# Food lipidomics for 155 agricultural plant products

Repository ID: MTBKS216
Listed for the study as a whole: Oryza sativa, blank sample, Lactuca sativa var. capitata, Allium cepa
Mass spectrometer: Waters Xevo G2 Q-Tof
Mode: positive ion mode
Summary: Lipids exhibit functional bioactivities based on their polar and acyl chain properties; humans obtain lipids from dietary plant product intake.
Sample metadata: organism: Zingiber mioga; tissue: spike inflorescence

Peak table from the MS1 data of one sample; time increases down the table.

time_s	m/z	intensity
787	144.980	4.1e2
788	146.979	3.4e2
788	149.935	4.5e2
788	186.044	4.5e2
790	144.973	5.4e2
790	170.127	6.8e2
791	188.958	8.4e2
792	690.491	3.4e2
792	190.949	7.5e2
794	190.960	6.6e2
796	149.931	1.2e3
798	190.957	7.6e2
799	171.150	9.6e2
799	111.095	9.6e2
800	149.932	1.1e3
800	103.954	3.9e2
802	170.126	5.6e2
803	149.021	3.5e2
803	129.105	6.4e2
803	146.981	8.9e2
804	111.094	5.0e2
804	188.958	8.1e2
804	170.131	5.9e2
806	146.981	1.0e3
806	188.955	5.7e2
806	149.024	3.7e2
806	182.980	8.5e2
807	129.100	3.7e2
807	103.958	3.9e2
807	169.131	3.4e2
808	146.983	8.2e2
809	155.974	5.0e2
809	147.932	1.0e3
810	190.957	7.4e2
810	196.999	4.1e2
810	111.093	3.5e2
810	118.082	3.5e2
810	129.103	3.3e2
811	144.983	2.0e3
812	171.153	3.9e2
812	190.954	6.9e2
813	188.958	7.4e2
813	103.960	3.9e2
815	171.153	6.1e2
816	170.129	7.1e2
817	171.149	8.2e2
817	188.964	3.6e2
817	147.932	8.1e2
817	155.975	3.5e2
818	197.004	4.7e2
818	146.980	6.0e2
819	188.960	9.9e2
821	190.958	9.4e2
823	144.982	2.0e3
824	190.957	4.7e2
825	170.128	6.1e2
825	188.958	7.6e2
825	190.961	5.7e2
826	207.157	3.7e2
827	146.980	7.7e2
827	170.129	5.1e2
827	158.155	4.3e2
828	171.148	7.0e2
829	190.957	1.1e3
829	118.087	4.0e2
829	169.125	4.3e2
831	170.127	4.5e2
831	169.132	3.6e2
832	171.152	7.3e2
832	129.103	3.4e2
833	146.980	7.5e2
833	171.130	3.4e2
835	171.148	7.4e2
835	149.021	5.5e2
835	155.975	3.3e2
838	144.983	1.3e3
838	190.956	7.1e2
839	149.022	3.8e2
839	171.150	7.6e2
840	144.986	1.1e3
841	207.160	3.5e2
841	171.140	6.9e2
842	147.932	1.3e3
843	190.959	8.2e2
844	170.129	8.0e2
844	188.958	9.2e2
844	181.085	3.7e2
845	146.982	6.9e2
845	144.983	1.3e3
846	171.148	6.9e2
847	144.975	6.5e2
850	279.094	4.0e2
850	146.980	1.2e3
852	171.149	1.1e3
854	170.129	6.0e2
854	188.958	9.3e2
856	171.147	7.4e2
856	146.986	4.4e2
856	128.108	3.6e2
858	188.959	7.4e2
860	147.925	6.3e2
861	146.980	6.1e2
862	149.928	5.7e2
863	190.956	7.8e2
863	207.160	3.5e2
864	153.130	3.6e2
865	170.129	5.0e2
866	215.025	4.6e2
866	147.924	4.2e2
868	190.959	8.4e2
